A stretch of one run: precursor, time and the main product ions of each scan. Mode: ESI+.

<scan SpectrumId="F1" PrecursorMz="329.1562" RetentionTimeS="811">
<mz>329.156 158.962 327.251 117.960 234.914 282.297 90.973 283.165 89.054 263.892 327.281 235.060 263.856 304.083 212.029 257.118 310.125 323.008</mz>
<RelativeIntensity>999 133 131 116 116 102 97 85 82 82 79 77 77 77 71 71 71 71</RelativeIntensity>
</scan>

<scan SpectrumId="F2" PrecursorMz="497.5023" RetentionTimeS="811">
<mz>497.506 272.298 244.264 494.566 245.268 495.294 495.569 113.002 438.269 273.294 494.531 254.280 97.100 209.116 117.089 198.833 246.917 340.304</mz>
<RelativeIntensity>999 768 735 209 179 158 136 102 89 83 71 67 63 63 61 59 51 49</RelativeIntensity>
</scan>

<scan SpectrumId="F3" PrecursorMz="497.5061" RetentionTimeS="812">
<mz>497.507 244.265 272.297 273.292 494.564 245.267 495.566 190.900 495.306 87.046 171.014 184.889 181.919 434.199 204.100 197.945 468.262 118.076</mz>
<RelativeIntensity>999 706 646 311 234 140 122 108 96 77 75 75 72 72 70 68 68 65</RelativeIntensity>
</scan>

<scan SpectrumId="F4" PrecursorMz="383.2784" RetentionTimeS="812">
<mz>383.279 338.341 281.142 295.193 182.825 208.893 338.081 149.125 242.856 133.101 93.073 114.067 338.024 381.292 121.095 381.147 381.178 184.892</mz>
<RelativeIntensity>999 236 166 127 120 113 113 106 102 92 88 85 78 78 74 74 74 71</RelativeIntensity>
</scan>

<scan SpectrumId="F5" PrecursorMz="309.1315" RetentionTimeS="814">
<mz>309.131 227.842 147.063 117.096 87.102 208.091 307.147 292.212 270.276 107.935 223.117 250.972 82.947 214.992 90.977 272.139 81.072</mz>
<RelativeIntensity>999 156 138 120 112 112 107 103 98 94 94 94 85 85 80 76 54</RelativeIntensity>
</scan>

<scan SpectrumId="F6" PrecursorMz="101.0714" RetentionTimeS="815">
<mz>101.071 99.006</mz>
<RelativeIntensity>999 68</RelativeIntensity>
</scan>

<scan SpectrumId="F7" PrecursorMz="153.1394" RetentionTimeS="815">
<mz>153.139 153.104 152.120 152.046 152.080</mz>
<RelativeIntensity>999 146 112 72 72</RelativeIntensity>
</scan>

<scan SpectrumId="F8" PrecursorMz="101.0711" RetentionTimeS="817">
<mz>101.071 98.011</mz>
<RelativeIntensity>999 92</RelativeIntensity>
</scan>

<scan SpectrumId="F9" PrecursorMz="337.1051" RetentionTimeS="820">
<mz>337.104 294.899 335.209 311.904 272.120 296.967 298.923 135.003 300.940 105.034 205.109 80.951 226.928 221.038 318.115 190.901</mz>
<RelativeIntensity>999 135 128 120 117 106 99 96 96 89 85 81 71 67 67 46</RelativeIntensity>
</scan>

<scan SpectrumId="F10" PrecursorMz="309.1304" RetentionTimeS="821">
<mz>309.131 270.289 247.036 286.998 223.095 179.180 189.004 81.072 213.101 307.054 140.959 260.096 82.944</mz>
<RelativeIntensity>999 217 150 125 121 116 116 111 106 106 101 97 68</RelativeIntensity>
</scan>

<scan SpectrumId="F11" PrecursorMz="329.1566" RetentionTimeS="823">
<mz>329.155 283.160 158.965 263.890 286.314 262.893 240.873 162.053 242.856 327.017 90.975 146.090 235.895 290.964 327.247 117.959 305.907 165.921</mz>
<RelativeIntensity>999 295 266 208 152 133 110 104 104 91 88 84 84 81 81 78 78 75</RelativeIntensity>
</scan>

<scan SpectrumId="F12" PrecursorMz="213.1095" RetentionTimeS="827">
<mz>213.107 130.086 131.149 139.086 130.891</mz>
<RelativeIntensity>999 292 124 102 57</RelativeIntensity>
</scan>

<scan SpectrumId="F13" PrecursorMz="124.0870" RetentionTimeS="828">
<mz>124.087 124.040 123.091 123.056 123.958</mz>
<RelativeIntensity>999 119 47 37 13</RelativeIntensity>
</scan>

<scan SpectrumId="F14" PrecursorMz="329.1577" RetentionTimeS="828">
<mz>329.160 281.904 253.905 232.881 327.209 181.004 327.255 284.809 240.288 287.114 314.279 327.292 255.902 117.958 191.975 242.074 263.885 162.880</mz>
<RelativeIntensity>999 127 120 117 113 106 106 102 99 99 99 99 95 92 88 88 88 85</RelativeIntensity>
</scan>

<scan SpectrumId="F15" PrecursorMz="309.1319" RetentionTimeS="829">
<mz>309.136 82.945 80.948 138.903 140.906 185.061 82.932 270.246 267.086 132.068 85.064 273.068 140.957 169.014 190.900 266.282 307.136 266.983</mz>
<RelativeIntensity>999 382 189 146 137 137 111 107 103 99 94 94 90 86 86 81 81 60</RelativeIntensity>
</scan>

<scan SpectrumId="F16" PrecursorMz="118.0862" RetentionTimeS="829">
<mz>118.086 76.933</mz>
<RelativeIntensity>999 62</RelativeIntensity>
</scan>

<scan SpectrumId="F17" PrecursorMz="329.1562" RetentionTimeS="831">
<mz>329.155 283.153 251.908 281.904 286.309 269.171 158.969 163.911 253.801 284.810 299.093 202.033 283.892 171.070 252.909 286.901 194.865 208.912</mz>
<RelativeIntensity>999 282 185 176 166 139 130 120 120 120 120 116 116 111 111 111 102 102</RelativeIntensity>
</scan>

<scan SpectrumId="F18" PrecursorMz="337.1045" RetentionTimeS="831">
<mz>337.103 335.221 277.173 281.168 85.099 135.972 268.129 277.042 222.186 335.162 335.316 115.964 250.918 282.223 277.912</mz>
<RelativeIntensity>999 201 116 107 99 99 94 94 90 90 81 73 73 69 47</RelativeIntensity>
</scan>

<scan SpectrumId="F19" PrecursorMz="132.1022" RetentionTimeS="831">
<mz>86.095 132.100 97.008 98.009 121.963 112.022 88.005 101.044 88.997 111.022</mz>
<RelativeIntensity>999 999 388 307 194 190 129 105 81 49</RelativeIntensity>
</scan>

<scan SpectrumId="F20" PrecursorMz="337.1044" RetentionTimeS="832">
<mz>337.103 335.224 132.984 203.018 87.042 319.147 295.095 335.134 335.000 184.879 281.167</mz>
<RelativeIntensity>999 155 119 103 100 100 88 80 76 68 68</RelativeIntensity>
</scan>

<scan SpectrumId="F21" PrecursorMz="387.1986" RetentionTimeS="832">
<mz>387.200 385.287 385.250 89.058 344.793 217.045 189.972 192.140 300.055 153.129 149.131 218.916 82.945 313.323 342.769 166.991 341.199 305.148</mz>
<RelativeIntensity>999 332 264 91 82 71 66 66 66 62 58 58 55 51 47 40 38 35</RelativeIntensity>
</scan>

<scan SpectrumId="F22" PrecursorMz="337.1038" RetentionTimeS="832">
<mz>337.104 335.216 335.172 165.089 300.207 133.103 303.239 184.890 279.018 294.923 155.137</mz>
<RelativeIntensity>999 248 160 105 91 63 47 36 36 36 30</RelativeIntensity>
</scan>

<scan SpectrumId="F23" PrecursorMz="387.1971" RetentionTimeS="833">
<mz>387.201 385.258 341.190 216.928 385.305 80.951 385.222 320.891 342.195 82.946 274.147 384.806 364.983 208.095 385.147 312.759 384.216 195.963</mz>
<RelativeIntensity>999 271 158 132 99 88 76 59 57 53 53 51 48 44 42 38 38 32</RelativeIntensity>
</scan>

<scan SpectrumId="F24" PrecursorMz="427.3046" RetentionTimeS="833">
<mz>427.301 190.902 165.094 245.113 378.990 226.959 286.985 288.834 425.280 90.961 323.963 228.122 385.199 201.134 402.188 424.305 425.447 214.995</mz>
<RelativeIntensity>999 114 87 85 70 67 65 62 62 60 60 55 52 47 47 47 42 40</RelativeIntensity>
</scan>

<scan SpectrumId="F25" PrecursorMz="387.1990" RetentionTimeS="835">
<mz>387.198 385.258 380.918 216.925 341.183 345.191 81.071 344.763 116.056 90.981 285.239 384.983 320.979 369.068 144.995 218.891 282.299 126.023</mz>
<RelativeIntensity>999 441 61 50 50 40 39 36 35 34 34 34 32 32 31 30 30 28</RelativeIntensity>
</scan>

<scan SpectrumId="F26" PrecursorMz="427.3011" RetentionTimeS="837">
<mz>427.302 90.977 373.741 152.147 116.069 336.326 190.933 248.996 258.953 149.096 360.734 158.967 359.238 407.171 424.445 226.953 348.965 425.247</mz>
<RelativeIntensity>999 144 95 63 61 57 53 53 53 49 46 42 42 42 42 38 38 38</RelativeIntensity>
</scan>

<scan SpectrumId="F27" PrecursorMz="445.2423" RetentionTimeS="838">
<mz>445.240 443.341 443.298 107.967 276.810 399.242 132.987 361.279 360.951 364.322 201.056 208.996 406.067 106.964 403.734 341.195 400.206 80.948</mz>
<RelativeIntensity>999 274 107 103 72 72 62 56 51 51 49 49 45 43 43 41 41 39</RelativeIntensity>
</scan>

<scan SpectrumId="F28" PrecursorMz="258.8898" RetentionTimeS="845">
<mz>90.977 257.138 214.096 208.908 257.268 240.101 82.948 239.168 216.968 190.053 215.143 98.963 138.055 80.947 198.029 217.937 190.899 256.961</mz>
<RelativeIntensity>999 212 176 158 151 115 97 93 90 83 75 72 72 68 65 65 61 57</RelativeIntensity>
</scan>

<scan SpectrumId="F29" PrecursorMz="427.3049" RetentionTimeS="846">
<mz>427.301 184.886 90.978 226.951 425.283 190.910 106.973 243.063 285.242 318.932 180.921 156.027 105.044 188.900 388.947 348.297 290.895 326.236</mz>
<RelativeIntensity>999 123 112 99 94 81 76 76 65 63 61 54 49 49 49 43 40 38</RelativeIntensity>
</scan>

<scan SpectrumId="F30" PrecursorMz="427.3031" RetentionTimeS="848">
<mz>427.303 226.951 165.090 240.129 425.197 425.323 205.123 90.976 228.882 134.945 95.085 411.164 423.189 424.452 290.828 384.898 173.053 190.901</mz>
<RelativeIntensity>999 119 110 92 80 78 76 73 55 53 48 48 48 48 46 46 44 44</RelativeIntensity>
</scan>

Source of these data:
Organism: Mus musculus
Instrument: maXis
Material: cecum
Treatment: control with PIC
Dataset: CalTech murine model autism study
MassIVE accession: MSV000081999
